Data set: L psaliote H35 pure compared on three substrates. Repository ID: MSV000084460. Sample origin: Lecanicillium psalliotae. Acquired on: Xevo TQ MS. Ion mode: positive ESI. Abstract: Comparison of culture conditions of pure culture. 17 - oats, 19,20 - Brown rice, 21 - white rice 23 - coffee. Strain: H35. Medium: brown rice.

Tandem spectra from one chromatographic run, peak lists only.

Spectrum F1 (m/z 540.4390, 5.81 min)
|m/z|relative abundance|
|-----|-----|
|340.3206|100|
|341.3254|18|
|283.2626|16|
|123.1174|6|
|366.3398|3|
|342.3279|3|
|499.3341|2|
|284.2667|2|
|300.2913|2|

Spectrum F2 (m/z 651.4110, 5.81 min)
|m/z|relative abundance|
|-----|-----|
|184.0730|100|
|337.1779|94|
|338.1834|19|
|623.3244|8|
|86.0974|5|
|444.1602|4|
|185.0775|4|
|592.3201|4|
|511.7232|4|
|125.0051|3|
|570.3495|3|
|633.4044|3|
|513.3499|3|
|338.1622|3|
|463.1282|2|
|521.1901|2|
|492.2663|2|
|303.1936|2|

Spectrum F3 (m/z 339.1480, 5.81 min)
|m/z|relative abundance|
|-----|-----|
|283.2616|100|
|301.0783|65|
|301.2189|45|
|209.1439|31|
|223.1115|26|
|321.2580|25|
|321.2261|20|
|235.1587|20|
|301.2068|19|
|339.1523|18|
|272.1736|18|
|135.1185|15|
|321.2041|15|
|102.0881|15|
|302.0773|15|
|158.0069|14|
|282.2211|13|
|284.2692|13|

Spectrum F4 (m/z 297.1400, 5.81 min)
|m/z|relative abundance|
|-----|-----|
|280.2253|100|
|197.1305|92|
|278.2261|92|
|213.1267|88|
|256.2629|87|
|171.8562|86|
|241.1181|83|
|213.1638|79|
|279.2181|79|
|297.1405|63|
|157.0967|55|
|243.1311|51|
|132.0920|50|
|81.0726|50|
|175.1129|49|
|243.2111|47|
|174.8663|46|
|119.0885|44|

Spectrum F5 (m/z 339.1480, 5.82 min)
|m/z|relative abundance|
|-----|-----|
|301.0726|100|
|301.2150|90|
|283.2608|35|
|145.0982|18|
|339.1444|16|
|159.1138|14|
|302.2680|14|
|310.0814|13|
|215.8879|13|
|267.0689|12|
|189.1607|12|
|161.1302|11|
|119.0739|11|
|161.0627|11|
|254.0691|10|
|243.1605|9|
|266.1992|9|
|301.1005|9|

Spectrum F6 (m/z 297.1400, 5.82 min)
|m/z|relative abundance|
|-----|-----|
|256.2626|100|
|197.1289|59|
|255.1739|44|
|239.1819|42|
|236.1178|36|
|81.0692|33|
|147.1194|33|
|283.2060|32|
|215.8889|31|
|223.1432|30|
|135.0813|29|
|187.1151|28|
|143.0780|26|
|121.1030|25|
|197.1407|25|
|281.2395|24|
|279.2325|23|
|199.1441|19|

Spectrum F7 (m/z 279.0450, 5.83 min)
|m/z|relative abundance|
|-----|-----|
|201.0464|100|
|202.0511|16|
|173.0434|9|
|95.0891|7|
|261.2135|6|
|107.0905|6|
|225.0757|6|
|91.0523|5|
|163.1125|5|

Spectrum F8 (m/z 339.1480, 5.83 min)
|m/z|relative abundance|
|-----|-----|
|301.2179|100|
|301.0739|91|
|283.2684|60|
|195.1160|29|
|173.1289|24|
|130.0824|23|
|279.1555|23|
|299.1965|22|
|221.8954|22|
|206.1245|20|
|200.1172|19|
|183.1201|19|
|237.0184|18|
|323.1888|18|
|137.0982|17|
|215.1379|17|
|211.1352|17|
|198.0980|16|

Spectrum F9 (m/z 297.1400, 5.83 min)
|m/z|relative abundance|
|-----|-----|
|190.0896|100|
|215.8901|59|
|195.1152|50|
|119.0809|49|
|217.8880|49|
|115.9626|47|
|173.1330|47|
|209.1834|46|
|214.1684|45|
|171.1119|39|
|237.0396|38|
|105.0730|37|
|241.1144|36|
|213.1260|36|
|229.1600|35|
|259.1075|35|
|131.0849|34|
|260.1342|34|

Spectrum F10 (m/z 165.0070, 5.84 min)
|m/z|relative abundance|
|-----|-----|
|154.0755|100|
|124.9563|91|
|127.0567|71|
|83.9302|57|
|85.9275|25|
|84.9329|25|
|137.1000|21|
|137.0690|20|
|151.1064|19|
|126.0498|17|
|140.0480|16|
|142.9695|12|
|91.0501|12|
|83.0487|11|
|106.0322|11|
|125.0696|10|
|151.0577|10|
|153.0699|9|

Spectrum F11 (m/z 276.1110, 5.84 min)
|m/z|relative abundance|
|-----|-----|
|201.0460|100|
|220.0969|22|
|202.1254|20|
|131.0882|13|
|95.0852|12|
|195.9324|12|
|261.2188|11|
|133.0956|10|
|209.1599|9|
|202.1430|9|
|157.1068|9|
|79.0556|9|
|119.0883|8|
|261.1393|7|

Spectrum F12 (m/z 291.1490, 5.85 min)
|m/z|relative abundance|
|-----|-----|
|249.1837|100|
|250.1851|25|
|245.1918|18|
|151.1130|8|
|251.0636|4|
|275.1990|4|
|106.0728|4|
|165.0951|4|
|217.1979|4|
|249.2069|3|
|273.1804|3|
|165.0154|3|
|252.0629|3|
|161.0961|3|
|107.0870|3|
|203.1077|3|
|277.2130|3|
|165.0842|3|

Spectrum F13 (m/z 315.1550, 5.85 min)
|m/z|relative abundance|
|-----|-----|
|187.1099|100|
|276.1568|27|
|188.1140|26|
|275.0720|19|
|297.2216|18|
|235.1725|15|
|235.1096|13|
|145.0983|11|
|147.1167|11|
|109.1035|10|
|277.1617|10|
|268.1047|10|
|276.0700|9|
|211.1438|8|
|117.0631|8|
|140.9883|8|
|79.0482|7|
|275.1654|7|

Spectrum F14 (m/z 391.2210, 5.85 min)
|m/z|relative abundance|
|-----|-----|
|350.1519|100|
|375.2544|39|
|351.1448|35|
|349.1318|30|
|334.1649|26|
|349.1521|21|
|135.1137|18|
|218.0436|18|
|276.1740|17|
|352.1917|17|
|199.1510|17|
|311.1269|16|
|170.0005|16|
|185.1383|16|
|93.0664|15|
|305.2087|15|
|353.1570|15|
|332.1368|14|

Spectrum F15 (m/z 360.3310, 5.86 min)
|m/z|relative abundance|
|-----|-----|
|318.2404|100|
|268.2974|37|
|133.1005|32|
|319.2347|22|
|91.0536|21|
|343.2408|19|
|345.2349|17|
|346.1803|17|
|321.1995|14|
|107.0857|14|
|295.0539|14|
|145.1024|14|
|323.2294|12|
|105.0726|11|
|291.1957|10|
|329.2446|10|
|201.1267|10|
|193.1192|9|

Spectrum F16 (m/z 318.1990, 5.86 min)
|m/z|relative abundance|
|-----|-----|
|280.2660|100|
|279.0959|99|
|281.1944|47|
|268.3022|45|
|303.1400|35|
|236.0275|35|
|263.2058|28|
|278.0760|28|
|237.0327|27|
|299.2041|27|
|293.1878|24|
|303.2374|24|
|299.2307|22|
|277.0561|21|
|189.1317|21|
|248.1846|21|
|277.1407|19|
|237.0169|19|

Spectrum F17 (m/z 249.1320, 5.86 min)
|m/z|relative abundance|
|-----|-----|
|233.1551|100|
|209.1302|94|
|249.1294|82|
|138.9894|78|
|152.9807|78|
|135.1181|72|
|236.1312|62|
|183.0012|51|
|235.1042|48|
|202.0268|43|
|205.1017|42|
|182.0263|38|
|192.9790|37|
|143.0906|35|
|235.1504|34|
|208.1264|31|
|166.9916|30|
|210.0120|30|

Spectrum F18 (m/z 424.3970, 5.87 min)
|m/z|relative abundance|
|-----|-----|
|283.2628|100|
|300.2921|97|
|301.2947|16|
|284.2728|14|
|257.1571|9|
|409.2950|8|
|304.1530|7|
|109.0987|7|
|165.0944|7|
|239.1602|7|
|217.1167|7|
|284.2593|7|
|371.1873|6|
|95.0867|6|
|185.1332|6|
|159.1180|5|
|178.9996|5|
|260.1738|5|

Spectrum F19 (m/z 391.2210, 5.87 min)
|m/z|relative abundance|
|-----|-----|
|376.2839|100|
|249.1856|58|
|169.0939|55|
|350.1541|53|
|147.1191|53|
|277.1783|48|
|348.2826|45|
|267.1968|45|
|221.1192|37|
|351.1792|35|
|239.9486|34|
|327.0103|34|
|251.1977|32|
|351.1547|32|
|358.2731|32|
|302.2053|31|
|353.1399|31|
|264.1901|29|

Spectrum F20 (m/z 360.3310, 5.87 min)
|m/z|relative abundance|
|-----|-----|
|318.2393|100|
|319.2462|18|
|345.2408|16|
|346.1842|12|
|268.2972|9|
|319.2241|4|
|341.2521|4|
|346.2418|4|
|321.1733|4|
|95.0885|4|
|147.1126|3|
|91.0555|3|
|345.2571|3|
|285.2155|3|
|303.2005|3|
|343.2272|2|
|214.1662|2|
|321.1248|2|

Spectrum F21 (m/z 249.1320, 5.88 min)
|m/z|relative abundance|
|-----|-----|
|235.1380|100|
|143.0711|99|
|109.1064|97|
|195.1241|92|
|211.0297|78|
|210.9890|69|
|230.0310|69|
|143.0886|64|
|164.9988|60|
|207.1368|56|
|233.1553|55|
|186.1100|53|
|145.0963|50|
|207.1168|49|
|202.0317|49|
|194.1271|43|
|221.0830|43|
|79.0527|38|

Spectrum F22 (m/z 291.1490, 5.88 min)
|m/z|relative abundance|
|-----|-----|
|275.2030|100|
|207.8938|94|
|98.9635|92|
|191.1434|78|
|249.1587|72|
|239.1287|68|
|147.1179|66|
|169.0318|65|
|274.2227|65|
|109.1010|65|
|145.1017|63|
|157.1009|61|
|203.0883|61|
|277.1284|58|
|153.0211|55|
|291.1530|55|
|99.0832|52|
|121.0991|46|

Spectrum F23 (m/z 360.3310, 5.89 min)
|m/z|relative abundance|
|-----|-----|
|318.2365|100|
|319.2399|31|
|268.3084|22|
|344.0836|22|
|345.2415|14|
|178.0352|13|
|345.2849|12|
|335.1258|11|
|331.1945|10|
|266.1180|9|
|277.1965|9|
|332.1889|9|
|175.2227|9|
|195.1124|8|
|331.1736|8|
|319.2719|8|
|346.2721|8|
|233.1579|7|

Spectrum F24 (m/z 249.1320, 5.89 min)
|m/z|relative abundance|
|-----|-----|
|192.0490|100|
|208.0369|95|
|209.1333|67|
|197.0746|57|
|231.1104|56|
|236.1220|55|
|212.1425|54|
|170.9950|49|
|220.1289|42|
|155.0880|41|
|220.0491|41|
|193.1001|40|
|133.0961|39|
|237.1247|39|
|231.2041|38|
|189.0013|38|
|163.0735|37|
|160.9896|37|

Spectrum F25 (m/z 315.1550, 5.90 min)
|m/z|relative abundance|
|-----|-----|
|297.1894|100|
|315.1540|46|
|188.9489|43|
|110.1085|35|
|175.1083|26|
|259.1374|26|
|171.1161|25|
|163.1109|21|
|149.1256|20|
|300.1991|19|
|284.2033|19|
|91.0537|15|
|181.1078|15|
|145.1098|13|
|160.0747|13|
|247.1652|13|
|277.0762|13|
|223.1515|13|

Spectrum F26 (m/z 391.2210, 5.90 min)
|m/z|relative abundance|
|-----|-----|
|351.1826|100|
|352.1486|91|
|191.1427|82|
|197.1297|80|
|309.2381|72|
|323.1109|68|
|311.1646|64|
|336.1473|64|
|349.1376|63|
|351.1552|61|
|373.2784|61|
|373.2163|58|
|311.2906|53|
|265.0906|53|
|349.1655|53|
|350.1565|51|
|238.0556|50|
|105.0688|46|

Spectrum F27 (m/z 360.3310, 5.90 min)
|m/z|relative abundance|
|-----|-----|
|318.2377|100|
|248.1053|36|
|347.2533|25|
|248.1189|24|
|250.1740|23|
|269.3027|23|
|268.2986|21|
|331.1921|21|
|266.1151|17|
|345.2404|17|
|307.2447|16|
|342.2437|15|
|343.2295|15|
|119.0798|15|
|202.0420|13|
|195.1189|13|
|227.1378|13|
|261.1889|13|

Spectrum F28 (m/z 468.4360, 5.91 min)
|m/z|relative abundance|
|-----|-----|
|468.4415|100|
|368.3526|48|
|311.2950|13|
|369.3552|11|
|328.3213|5|
|312.2983|2|
|370.3586|1|
|412.3776|1|
|329.3243|1|

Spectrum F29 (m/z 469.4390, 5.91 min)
|m/z|relative abundance|
|-----|-----|
|368.3526|100|
|469.4447|95|
|369.3558|36|
|311.2946|32|
|328.3207|10|
|312.2981|9|
|370.3591|5|
|329.3243|3|
|412.3769|2|

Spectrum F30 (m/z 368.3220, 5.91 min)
|m/z|relative abundance|
|-----|-----|
|311.2947|100|
|312.2985|19|
|102.0927|9|
|328.1471|8|
|329.1515|4|
|327.0780|3|
|327.1341|2|

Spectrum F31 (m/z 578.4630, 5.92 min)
|m/z|relative abundance|
|-----|-----|
|364.3198|100|
|365.3247|25|
|539.2786|13|
|307.2595|9|
|184.1688|8|
|123.1194|6|
|391.3432|6|
|390.3386|6|
|263.0678|5|
|540.2866|5|
|533.3165|5|
|325.2994|4|
|480.2460|4|
|366.3325|4|
|259.8695|4|
|392.2518|4|
|391.2527|3|
|561.3350|3|

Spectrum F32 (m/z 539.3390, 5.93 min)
|m/z|relative abundance|
|-----|-----|
|521.4349|100|
|522.4391|45|
|340.3215|21|
|503.4237|16|
|328.1506|15|
|451.3554|14|
|263.0729|12|
|419.3301|11|
|397.3470|9|
|327.1447|9|
|145.1012|9|
|381.3179|8|
|327.2729|7|
|521.2700|7|
|497.3222|7|
|201.1624|7|
|433.3483|7|
|523.4376|7|

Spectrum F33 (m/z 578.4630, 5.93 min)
|m/z|relative abundance|
|-----|-----|
|364.3213|100|
|539.2863|34|
|391.2446|25|
|578.4694|24|
|563.3332|22|
|540.2878|22|
|392.2419|21|
|392.2630|20|
|566.3307|17|
|537.3076|16|
|536.9428|14|
|365.3316|13|
|561.3470|13|
|265.2662|13|
|365.3168|13|
|173.0912|12|
|341.1411|12|
|307.2634|12|

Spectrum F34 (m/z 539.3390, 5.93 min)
|m/z|relative abundance|
|-----|-----|
|521.4342|100|
|539.3412|54|
|522.4393|44|
|340.3210|25|
|328.1479|13|
|503.4260|11|
|173.1318|11|
|262.2563|10|
|451.3505|10|
|499.3058|10|
|497.3004|10|
|201.1649|9|
|341.3238|9|
|523.4481|8|
|241.1888|7|
|497.3305|7|
|263.0762|6|
|409.3474|6|

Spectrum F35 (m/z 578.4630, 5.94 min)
|m/z|relative abundance|
|-----|-----|
|364.3160|100|
|537.3136|72|
|285.1242|66|
|560.4617|47|
|391.2447|46|
|421.3081|44|
|197.0073|42|
|559.3086|41|
|271.9970|38|
|147.1129|36|
|339.0478|35|
|453.2814|35|
|539.2771|33|
|314.2748|30|
|319.0982|30|
|561.5012|30|
|560.4332|30|
|543.4531|28|

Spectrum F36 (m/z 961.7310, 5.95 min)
|m/z|relative abundance|
|-----|-----|
|683.3633|100|
|681.3448|64|
|682.3510|29|
|684.3516|24|
|451.6867|22|

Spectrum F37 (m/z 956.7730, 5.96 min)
|m/z|relative abundance|
|-----|-----|
|337.2721|100|
|335.2574|71|
|597.4827|61|
|615.4992|50|
|336.2632|27|
|598.4892|21|
|338.2777|20|
|261.2212|19|
|616.4939|17|
|339.2767|8|
|95.0860|7|
|243.2097|7|
|135.1161|6|
|81.0717|6|
|523.4535|6|
|245.2235|6|
|259.1975|6|
|339.2977|5|

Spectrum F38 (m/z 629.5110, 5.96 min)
|m/z|relative abundance|
|-----|-----|
|351.2539|100|
|368.3495|38|
|163.0401|30|
|352.2518|28|
|353.2635|23|
|337.2722|22|
|613.4906|21|
|387.3604|19|
|515.4455|16|
|611.3701|16|
|369.3529|15|
|517.3370|13|
|517.3708|13|
|371.3607|11|
|330.2151|11|
|573.1259|11|
|615.4666|11|
|275.2007|10|

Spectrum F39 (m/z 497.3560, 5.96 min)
|m/z|relative abundance|
|-----|-----|
|497.3569|100|
|184.0749|10|
|443.2679|7|
|481.2198|3|
|479.2891|3|
|459.2213|2|
|429.0139|2|
|479.3422|2|
|449.2932|2|
|170.9946|2|
|337.2727|2|
|95.0937|2|
|400.0586|2|
|384.2969|1|
|133.0989|1|
|225.1929|1|
|185.0798|1|
|399.1844|1|

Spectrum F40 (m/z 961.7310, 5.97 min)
|m/z|relative abundance|
|-----|-----|
|683.3577|100|
|681.3461|89|
|682.3453|35|
|684.3688|21|

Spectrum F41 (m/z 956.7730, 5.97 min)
|m/z|relative abundance|
|-----|-----|
|337.2737|100|
|335.2563|88|
|597.4844|56|
|615.4963|41|
|598.4868|27|
|338.2761|25|
|336.2594|22|
|261.2188|19|
|616.5043|18|
|263.2324|11|
|523.4408|9|
|339.2896|8|
|599.4999|7|
|131.0868|7|
|81.0710|5|
|161.1302|5|
|317.2473|5|
|243.2098|5|

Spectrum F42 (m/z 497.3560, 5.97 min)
|m/z|relative abundance|
|-----|-----|
|497.3521|100|
|184.0731|67|
|104.1087|16|
|478.3300|13|
|443.2692|7|
|185.0779|5|
|479.3214|5|
|86.0958|5|
|124.9995|5|
|479.3427|4|
|337.2642|4|
|328.1477|2|
|337.2833|2|
|446.2856|2|
|413.2648|2|
|245.1512|1|
|481.3131|1|

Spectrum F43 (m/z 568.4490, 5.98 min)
|m/z|relative abundance|
|-----|-----|
|373.1844|100|
|170.1532|22|
|552.3101|13|
|374.1859|12|
|373.1594|11|
|337.2760|11|
|237.1590|9|
|368.3513|9|
|185.1331|9|
|201.1647|8|
|528.2653|7|
|133.1035|7|
|566.5587|7|
|145.1017|7|
|293.2126|6|
|527.2528|6|
|143.0949|6|
|85.0605|6|

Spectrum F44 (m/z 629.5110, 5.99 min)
|m/z|relative abundance|
|-----|-----|
|351.2477|100|
|352.2511|25|
|337.2695|15|
|163.0401|9|
|593.3574|9|
|277.2207|9|
|611.3655|8|
|491.3703|8|
|353.2580|7|
|354.2705|6|
|444.2643|5|
|614.4864|5|
|97.1011|5|
|596.4018|5|
|145.0291|5|
|173.1352|5|
|319.2211|5|
|293.2257|5|

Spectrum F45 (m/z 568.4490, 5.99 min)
|m/z|relative abundance|
|-----|-----|
|373.1796|100|
|374.1878|36|
|170.1520|31|
|145.1008|16|
|229.1514|16|
|109.1154|16|
|157.1026|12|
|211.1341|12|
|550.3558|12|
|159.1151|12|
|369.3550|11|
|241.0521|10|
|95.0884|10|
|209.1299|9|
|173.1312|9|
|531.2350|9|
|310.2255|9|
|133.1038|9|

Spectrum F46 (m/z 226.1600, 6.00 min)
|m/z|relative abundance|
|-----|-----|
|188.1077|100|
|112.9910|15|
|189.1131|10|
|183.1201|8|
|197.1230|7|
|210.1183|7|
|213.0760|5|
|210.1380|5|
|98.9612|5|
|167.0814|5|
|171.1173|4|
|83.0878|4|
|173.1279|4|
|148.9932|4|
|107.0779|3|
|187.1481|3|
|101.9662|3|
|99.9696|3|

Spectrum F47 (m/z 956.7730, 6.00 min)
|m/z|relative abundance|
|-----|-----|
|337.2737|100|
|335.2575|72|
|615.4940|40|
|597.4860|38|
|338.2764|21|
|616.5031|15|
|261.2207|14|
|336.2613|14|
|598.4854|13|
|339.2828|9|
|263.2367|6|
|121.0996|5|
|187.1493|5|
|109.1012|4|
|133.1011|4|
|523.4498|4|
|243.2096|4|
|147.1158|4|

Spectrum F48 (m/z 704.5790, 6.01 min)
|m/z|relative abundance|
|-----|-----|
|262.2521|100|
|184.0729|45|
|89.0618|22|
|263.2546|20|
|524.4835|20|
|133.0848|14|
|687.4847|11|
|526.5037|7|
|280.2545|7|
|542.4936|6|
|85.1004|6|
|87.0417|5|
|543.4902|5|
|512.4785|4|
|669.1478|4|
|86.0952|4|
|334.1423|4|
|131.0712|4|

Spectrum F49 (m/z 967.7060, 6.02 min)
|m/z|relative abundance|
|-----|-----|
|833.4664|100|
|337.2746|78|
|335.2564|59|
|834.4764|53|
|835.4663|48|
|597.4848|25|
|573.2365|23|
|733.2822|19|
|836.4564|17|
|333.1433|17|
|409.1893|15|
|573.2603|15|
|499.3149|15|
|261.2206|14|
|575.2506|12|
|151.0025|12|
|338.2811|11|
|225.0327|11|

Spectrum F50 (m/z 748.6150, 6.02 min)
|m/z|relative abundance|
|-----|-----|
|184.0715|100|
|709.2617|74|
|109.1013|67|
|589.4009|62|
|459.0645|59|
|437.7803|54|
|509.3703|43|
|89.0607|40|
|659.3444|39|
|688.3550|38|
|339.2923|38|
|481.3127|34|
|496.3345|33|
|395.2433|33|
|415.2617|33|
|125.0018|33|
|283.2609|31|
|350.1976|30|

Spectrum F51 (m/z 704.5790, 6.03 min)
|m/z|relative abundance|
|-----|-----|
|262.2518|100|
|184.0736|31|
|263.2542|21|
|524.4789|10|
|542.4963|8|
|280.2609|6|
|250.2520|5|
|89.0616|5|
|133.1014|5|
|526.4858|4|
|119.0846|4|
|525.4952|3|
|527.3420|3|
|526.5062|3|
|86.0953|3|
|177.0245|3|
|333.1771|3|
|124.9994|2|

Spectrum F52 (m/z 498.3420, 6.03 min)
|m/z|relative abundance|
|-----|-----|
|184.0731|100|
|443.2711|46|
|479.3345|41|
|185.0749|35|
|457.1566|21|
|104.1064|19|
|459.2484|18|
|387.2119|16|
|456.1671|15|
|124.9992|14|
|86.0972|13|
|444.2680|11|
|480.3330|9|
|458.1621|8|
|420.2510|6|
|280.2364|6|
|87.1001|5|
|399.2268|5|

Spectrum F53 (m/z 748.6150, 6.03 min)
|m/z|relative abundance|
|-----|-----|
|184.0739|100|
|702.3906|86|
|150.1074|78|
|496.3474|49|
|609.4776|45|
|281.0774|37|
|609.4554|37|
|369.1048|37|
|555.2182|33|
|339.2177|32|
|522.3508|32|
|469.3922|30|
|309.1480|29|
|443.2884|29|
|145.0272|29|
|141.0851|27|
|294.2186|27|
|452.1107|27|

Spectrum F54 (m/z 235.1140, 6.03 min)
|m/z|relative abundance|
|-----|-----|
|195.9278|100|
|152.9998|48|
|167.1053|42|
|179.1060|40|
|197.0083|40|
|151.1473|33|
|183.1170|33|
|195.1127|32|
|217.1562|29|
|216.1918|28|
|95.0805|27|
|194.0109|25|
|205.0920|25|
|189.9946|23|
|193.1006|23|
|153.0115|21|
|137.0975|21|
|202.0674|21|

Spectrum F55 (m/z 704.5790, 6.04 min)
|m/z|relative abundance|
|-----|-----|
|262.2514|100|
|184.0721|35|
|263.2514|17|
|280.2612|9|
|524.4769|7|
|295.1217|6|
|525.4872|6|
|527.5133|5|
|86.0965|5|
|185.0734|5|
|526.4976|4|
|543.4875|3|
|184.1929|3|
|340.3020|3|
|133.0819|3|
|657.3859|3|
|512.4747|3|
|250.2569|3|

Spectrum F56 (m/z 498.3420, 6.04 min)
|m/z|relative abundance|
|-----|-----|
|184.0735|100|
|443.2692|98|
|479.3313|36|
|457.1602|32|
|185.0767|31|
|444.2745|30|
|387.2025|22|
|456.1602|17|
|86.0981|17|
|104.1084|16|
|459.2526|13|
|277.9636|11|
|458.1632|10|
|186.0822|10|
|170.9991|9|
|337.2710|8|
|87.1000|8|
|480.3415|7|

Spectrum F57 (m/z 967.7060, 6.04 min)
|m/z|relative abundance|
|-----|-----|
|833.4669|100|
|834.4736|81|
|835.4714|79|
|337.2716|77|
|335.2584|47|
|571.2437|32|
|225.0376|20|
|573.2554|19|
|574.2516|19|
|199.0262|19|
|597.4862|19|
|337.1620|19|
|261.2208|18|
|170.9904|16|
|135.1197|16|
|836.4671|16|
|338.2816|16|
|597.5130|15|

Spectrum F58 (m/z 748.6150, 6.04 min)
|m/z|relative abundance|
|-----|-----|
|419.3084|100|
|731.3377|63|
|199.0317|43|
|184.0705|40|
|697.3027|37|
|355.1504|34|
|313.2724|33|
|350.1551|32|
|601.5023|31|
|620.0097|29|
|562.2614|28|
|739.5626|27|
|339.2293|26|
|589.4868|26|
|308.9805|26|
|337.2753|24|
|265.1715|23|
|480.2542|23|

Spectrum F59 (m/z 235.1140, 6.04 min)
|m/z|relative abundance|
|-----|-----|
|181.0982|100|
|181.1153|36|
|195.9332|35|
|195.1226|29|
|193.0200|24|
|174.0683|24|
|193.0956|23|
|135.1169|22|
|175.1447|21|
|133.0950|21|
|152.0148|20|
|157.1074|19|
|151.0111|17|
|83.0506|16|
|79.0521|15|
|191.1422|15|
|197.0864|15|
|121.1001|15|

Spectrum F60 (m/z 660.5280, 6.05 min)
|m/z|relative abundance|
|-----|-----|
|184.0757|100|
|385.1849|52|
|147.1213|21|
|337.2650|15|
|86.0958|15|
|645.3816|15|
|337.2817|14|
|279.2189|12|
|504.3151|12|
|185.1908|12|
|89.0615|11|
|385.2055|11|
|643.4413|11|
|463.2763|10|
|613.3348|10|
|257.1870|10|
|170.9919|9|
|185.0692|9|

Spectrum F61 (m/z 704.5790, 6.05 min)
|m/z|relative abundance|
|-----|-----|
|262.2523|100|
|184.0730|38|
|524.4882|16|
|263.2549|14|
|526.4886|8|
|280.2605|7|
|385.1869|7|
|659.3764|5|
|542.4929|5|
|527.4995|4|
|525.4781|4|
|537.3107|4|
|245.2324|4|
|543.5031|3|
|524.4662|3|
|350.1631|3|
|263.2340|3|
|674.5319|3|

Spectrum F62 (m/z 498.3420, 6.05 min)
|m/z|relative abundance|
|-----|-----|
|443.2669|100|
|184.0750|65|
|444.2721|30|
|443.2894|23|
|104.1082|23|
|337.2754|17|
|365.2587|14|
|479.3317|13|
|480.3397|13|
|462.3056|10|
|201.1641|10|
|483.3629|9|
|337.2571|9|
|335.2010|9|
|86.0979|8|
|185.0727|7|
|268.2105|7|
|482.3199|7|

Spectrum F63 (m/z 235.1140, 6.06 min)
|m/z|relative abundance|
|-----|-----|
|195.9371|100|
|179.1941|77|
|105.0737|70|
|235.1107|57|
|146.1107|43|
|183.1486|41|
|121.1003|40|
|188.1612|39|
|152.9984|37|
|163.0532|36|
|146.9654|33|
|171.1093|33|
|195.1227|33|
|220.0735|32|
|215.9366|31|
|196.0685|30|
|197.9252|28|
|192.1705|27|

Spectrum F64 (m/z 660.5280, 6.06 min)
|m/z|relative abundance|
|-----|-----|
|385.1903|100|
|184.0714|68|
|591.4133|26|
|337.2733|24|
|617.3922|17|
|285.1877|14|
|86.0954|13|
|131.0731|12|
|335.2583|12|
|351.1457|10|
|170.9911|10|
|185.0135|9|
|593.3401|9|
|109.1016|9|
|336.2610|9|
|614.3261|9|
|263.2420|8|
|660.5302|8|

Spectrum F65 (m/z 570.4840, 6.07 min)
|m/z|relative abundance|
|-----|-----|
|369.3561|100|
|368.3521|48|
|370.3586|21|
|312.2979|15|
|311.2950|10|
|395.3708|4|
|123.1177|4|

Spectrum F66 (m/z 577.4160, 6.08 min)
|m/z|relative abundance|
|-----|-----|
|512.1380|100|
|135.1167|99|
|301.1611|94|
|328.2093|88|
|181.0505|80|
|119.0832|78|
|133.0847|77|
|562.4662|69|
|453.8269|67|
|499.3962|65|
|303.0016|63|
|474.2380|63|
|351.1518|57|
|287.0810|55|
|121.0582|50|
|133.0674|49|
|559.3582|48|
|559.4827|47|

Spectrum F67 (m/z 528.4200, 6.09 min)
|m/z|relative abundance|
|-----|-----|
|89.0590|100|
|511.3826|87|
|135.1035|64|
|405.1266|63|
|340.2740|57|
|107.0842|50|
|133.0802|41|
|177.1087|39|
|513.3971|37|
|267.2134|34|
|467.3615|34|
|194.9937|32|
|85.1032|30|
|327.2069|28|
|177.1180|28|
|481.2547|28|
|439.3695|27|
|135.0843|26|

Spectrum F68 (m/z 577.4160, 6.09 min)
|m/z|relative abundance|
|-----|-----|
|562.4780|100|
|559.4898|73|
|365.2252|68|
|277.2212|66|
|133.0855|65|
|466.2325|60|
|162.9925|53|
|363.8008|50|
|540.4932|49|
|566.0740|45|
|563.4811|43|
|523.4399|43|
|233.1899|42|
|521.3121|40|
|93.0704|39|
|558.4870|37|
|178.1001|36|
|472.3259|36|

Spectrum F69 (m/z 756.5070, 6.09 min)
|m/z|relative abundance|
|-----|-----|
|615.4983|100|
|184.0666|92|
|614.4785|70|
|263.2331|68|
|337.2709|66|
|303.2314|46|
|697.4871|45|
|317.2439|43|
|445.2755|39|
|573.2589|37|
|335.2561|36|
|722.5051|34|
|498.3131|33|
|616.4731|33|
|576.2454|32|
|369.2364|31|
|335.2691|31|
|301.2174|29|

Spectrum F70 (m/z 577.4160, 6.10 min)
|m/z|relative abundance|
|-----|-----|
|562.4821|100|
|277.2119|83|
|559.4083|59|
|485.2787|56|
|558.4871|51|
|559.3784|49|
|233.1938|42|
|275.2453|34|
|559.5051|33|
|122.0676|30|
|165.0913|27|
|356.3205|26|
|406.1249|26|
|461.3279|23|
|233.1821|23|
|185.1219|21|
|448.2674|21|
|540.2906|21|

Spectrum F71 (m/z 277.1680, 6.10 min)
|m/z|relative abundance|
|-----|-----|
|235.1691|100|
|201.0469|37|
|236.1723|20|
|95.0875|9|
|135.1155|8|
|179.1022|7|
|259.2076|7|
|129.0718|7|
|261.2281|7|
|149.1340|6|
|262.2241|6|
|81.0700|6|
|105.0726|5|
|202.0473|4|
|93.0680|4|
|79.0549|4|
|107.0866|4|
|179.1115|3|

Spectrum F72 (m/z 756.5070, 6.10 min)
|m/z|relative abundance|
|-----|-----|
|614.4792|100|
|337.2746|95|
|184.0694|95|
|335.2522|84|
|445.2845|78|
|121.1010|59|
|597.4761|58|
|520.4464|55|
|615.4918|55|
|303.2212|52|
|227.1586|49|
|355.1566|45|
|129.0754|44|
|121.0659|43|
|741.5362|42|
|440.6595|41|
|131.0827|39|
|133.0968|39|

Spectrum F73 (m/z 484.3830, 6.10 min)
|m/z|relative abundance|
|-----|-----|
|443.2675|100|
|467.3069|33|
|467.3551|32|
|217.0823|31|
|387.2119|29|
|394.2808|24|
|444.2740|22|
|426.2276|18|
|287.2065|18|
|383.2958|17|
|237.2603|17|
|133.0870|17|
|89.0646|16|
|298.2274|15|
|484.3871|14|
|303.1107|14|
|447.2904|14|
|177.1113|13|

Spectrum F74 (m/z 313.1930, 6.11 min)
|m/z|relative abundance|
|-----|-----|
|295.1740|100|
|156.9788|91|
|201.1719|85|
|295.1974|75|
